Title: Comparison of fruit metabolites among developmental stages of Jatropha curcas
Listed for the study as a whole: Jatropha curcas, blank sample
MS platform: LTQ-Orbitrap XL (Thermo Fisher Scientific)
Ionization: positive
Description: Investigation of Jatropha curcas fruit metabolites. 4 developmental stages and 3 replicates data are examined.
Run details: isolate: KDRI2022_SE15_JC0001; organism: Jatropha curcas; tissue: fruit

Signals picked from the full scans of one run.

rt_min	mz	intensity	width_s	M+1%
26.70	224.185	1.3e6	13	10
26.85	102.091	2.1e6	13	-
27.01	102.091	1.9e6	8	-
27.11	102.091	1.9e6	10	-
27.27	102.091	2.2e6	19	-
27.39	211.133	6.7e6	11	13
27.39	229.143	1.8e6	11	12
27.57	102.091	2.0e6	7	-
27.73	102.091	2.4e6	21	-
27.83	158.003	9.5e5	13	-
28.05	102.091	2.3e6	19	-
28.68	102.091	2.0e6	11	-
28.74	102.091	2.2e6	13	-
29.02	102.091	2.3e6	9	-
29.08	287.054	2.6e6	13	17
29.17	102.091	2.3e6	24	-
29.23	531.352	1.6e6	9	30
29.39	102.091	2.2e6	17	-
29.48	102.091	2.1e6	15	-
29.77	102.091	2.1e6	12	-
29.99	345.263	8.4e5	9	22
30.02	346.258	3.9e6	13	19
30.02	293.211	2.8e6	11	19
30.02	311.221	1.6e6	11	19
30.02	275.200	1.4e6	11	19
30.02	351.214	8.5e5	11	19
30.20	227.127	9.2e5	11	13
30.24	102.091	1.9e6	11	-
30.36	102.091	2.4e6	15	-
30.39	810.915	2.0e6	753	-
30.39	811.416	9.5e5	751	-
30.53	273.075	7.5e7	12	17
30.56	102.091	2.1e6	15	-
30.56	273.080	1.3e6	12	9
30.56	273.070	9.7e5	13	10
30.67	102.091	2.1e6	7	-
30.73	102.091	2.2e6	11	-
30.76	934.420	3.2e6	9	52
30.76	467.713	1.6e6	11	47
30.79	529.336	2.3e6	15	30
30.79	511.326	1.4e6	15	30
30.95	443.300	9.9e5	10	26
31.11	102.091	2.1e6	33	-
31.14	348.274	1.3e6	32	18
31.24	523.289	1.0e6	10	32
31.34	273.075	5.9e6	13	17
31.43	102.091	2.0e6	10	-
31.53	102.091	2.2e6	15	-
31.68	269.174	1.8e6	11	16
31.71	485.310	8.8e5	17	27
31.78	491.300	9.5e5	21	32
31.90	102.091	2.1e6	8	-
32.09	102.091	2.1e6	13	-
32.16	102.091	1.8e6	9	-
32.38	102.091	2.2e6	21	-
32.53	810.414	2.1e6	821	-
32.72	309.206	2.1e6	13	19
32.72	327.216	1.6e6	13	19
32.75	289.237	1.0e6	11	16
32.78	441.284	2.8e6	17	26
32.88	102.091	2.7e6	32	-
33.10	102.091	2.1e6	13	-
33.10	344.243	1.3e6	12	19
33.33	102.091	1.8e6	8	-
33.48	102.091	2.3e6	13	-
33.52	536.334	1.0e6	11	28
33.99	102.091	2.2e6	25	-
34.11	102.091	2.0e6	9	-
34.36	102.091	2.2e6	20	-
34.39	311.221	1.6e6	13	19
34.61	345.060	1.2e6	13	18
34.64	102.091	2.2e6	13	-
34.80	435.250	2.1e6	67	23
34.95	102.091	2.2e6	18	-
35.01	236.184	1.0e6	1045	-
35.10	102.091	1.9e6	9	-
35.16	213.148	1.7e6	5	-
35.22	102.091	1.8e6	7	-
35.25	213.148	3.9e6	9	13
35.25	195.138	3.1e6	11	13
35.35	102.091	2.1e6	11	-
35.44	102.091	2.1e6	13	-
35.63	228.196	9.1e5	23	15
35.96	102.091	1.9e6	7	-
36.05	207.138	1.8e6	11	14
36.05	225.148	1.5e6	11	14
36.17	271.188	1.9e6	20	13
36.20	455.352	7.6e6	12	32
36.20	249.206	7.2e6	20	13
36.20	981.739	7.1e6	11	67
36.20	266.232	2.1e6	20	13
36.20	437.341	1.6e6	12	33
36.23	473.362	1.1e7	12	33
36.26	102.091	2.2e6	30	-
36.32	328.248	9.9e5	11	20
36.39	387.180	2.0e6	14	23
36.39	404.206	1.8e6	14	22
36.42	694.400	3.0e6	12	34
36.42	677.374	2.7e6	12	37
36.42	659.363	1.5e6	12	34
36.42	497.310	1.4e6	12	30
36.42	353.268	1.4e6	12	23
36.45	309.206	1.6e6	14	20
36.59	102.091	2.1e6	8	-
36.65	102.091	1.7e6	7	-
36.82	253.086	5.7e7	11	17
36.82	505.164	9.4e5	10	36
36.92	102.091	2.2e6	6	-
36.94	789.484	1.9e6	26	41
36.99	102.091	2.2e6	24	-
37.01	767.502	1.1e8	14	44
37.01	784.529	1.2e6	18	40
37.12	102.091	2.3e6	11	-
37.28	275.200	1.1e6	10	20
37.40	102.091	2.0e6	19	-
37.45	311.221	5.1e6	11	20
37.45	293.211	1.9e6	21	19
37.51	102.091	1.7e6	7	-
37.77	102.091	2.1e6	13	-
37.89	476.277	2.2e6	13	24
37.92	102.091	1.9e6	11	-
37.98	102.091	2.0e6	15	-
38.10	349.237	1.0e6	11	23
38.16	102.091	2.0e6	15	-
38.22	293.211	1.5e6	13	20
38.22	328.248	9.5e5	13	21
38.35	102.091	2.0e6	11	-
38.45	520.266	9.2e5	13	26
38.82	102.091	2.1e6	43	-
39.11	102.091	2.1e6	8	-
39.17	595.287	1.7e6	15	31
39.33	295.226	2.9e6	11	19
39.33	313.237	1.6e6	11	21
39.39	102.091	1.9e6	19	-
39.51	102.091	1.7e6	9	-
39.58	293.211	5.0e6	13	19
39.58	333.203	1.7e6	13	17
39.58	311.221	1.2e6	11	19
39.70	102.091	2.0e6	19	-
39.76	295.226	2.3e6	13	19
39.76	335.219	1.1e6	13	19
39.80	330.263	1.2e6	13	19
40.19	864.554	1.2e7	14	50
40.19	881.581	2.2e6	14	48
40.19	886.537	1.7e6	19	47
40.25	102.091	2.1e6	14	-
40.52	478.292	5.6e6	12	26
40.52	102.091	1.7e6	7	-
40.67	518.324	3.4e6	16	30
40.73	102.091	1.5e6	9	-
40.83	497.310	2.5e6	11	30
40.83	532.347	2.3e6	11	30
40.83	353.268	2.2e6	11	23
40.86	102.091	2.0e6	11	-
40.92	102.091	1.7e6	8	-
41.02	102.091	1.7e6	10	-
41.15	102.091	1.8e6	19	-
41.20	295.227	1.9e6	13	19
41.61	293.211	1.3e7	13	19
41.61	102.091	1.8e6	26	-
41.61	522.282	1.4e6	19	27
41.64	457.367	2.0e6	13	32
41.64	439.357	1.2e6	13	32
41.83	277.216	2.4e6	11	19
41.99	102.091	1.8e6	17	-
42.02	810.916	1.7e6	1186	-
42.14	277.216	2.7e6	13	21
42.14	102.091	1.9e6	6	-
42.20	439.356	9.7e5	13	31
42.30	102.091	1.7e6	8	-
42.50	102.091	1.7e6	14	-
42.81	102.091	1.7e6	14	-
43.02	485.287	1.1e6	39	26
43.06	597.303	1.8e6	21	29
43.09	102.091	1.7e6	15	-
43.27	102.091	1.5e6	8	-
43.40	293.211	3.5e6	19	19
43.49	102.091	1.7e6	13	-
43.62	102.091	1.5e6	15	-
43.71	540.612	9.1e5	889	15
43.84	102.091	1.6e6	7	-
43.93	102.091	1.7e6	17	-
43.93	279.232	1.4e6	15	19
43.93	786.600	1.1e6	632	47
43.96	810.415	1.9e6	1185	-
44.43	102.091	1.4e6	19	-
44.62	102.091	1.4e6	7	-
44.74	102.091	1.5e6	13	-
45.15	102.091	1.5e6	38	-
45.21	520.339	6.0e6	28	29
45.23	295.226	3.5e6	13	19
45.75	102.091	1.4e6	13	-
45.94	102.091	1.1e6	9	-
46.16	102.091	1.3e6	34	-
46.60	102.091	9.6e5	8	-
46.69	102.091	1.2e6	26	-
47.23	102.091	9.3e5	17	-
47.42	102.091	9.9e5	24	-
47.57	433.235	2.6e6	33	22
47.69	353.269	9.4e5	13	23
47.72	335.258	9.6e5	27	22
50.53	609.280	2.1e6	1185	35
50.61	607.292	2.1e6	28	40
51.43	338.342	9.6e6	44	24
52.59	607.255	1.4e6	14	37
54.28	235.180	9.0e6	1031	-
54.62	236.184	1.4e6	1182	-
54.62	380.032	1.1e6	661	-
55.12	441.373	2.4e6	18	32
55.30	593.276	5.4e6	15	39
55.65	235.180	9.0e6	153	-
55.65	376.038	3.7e6	810	16
56.18	282.279	1.3e6	19	20
56.83	621.271	2.5e6	7	38
56.89	144.982	1.1e6	6	-
56.92	111.020	1.1e6	8	-
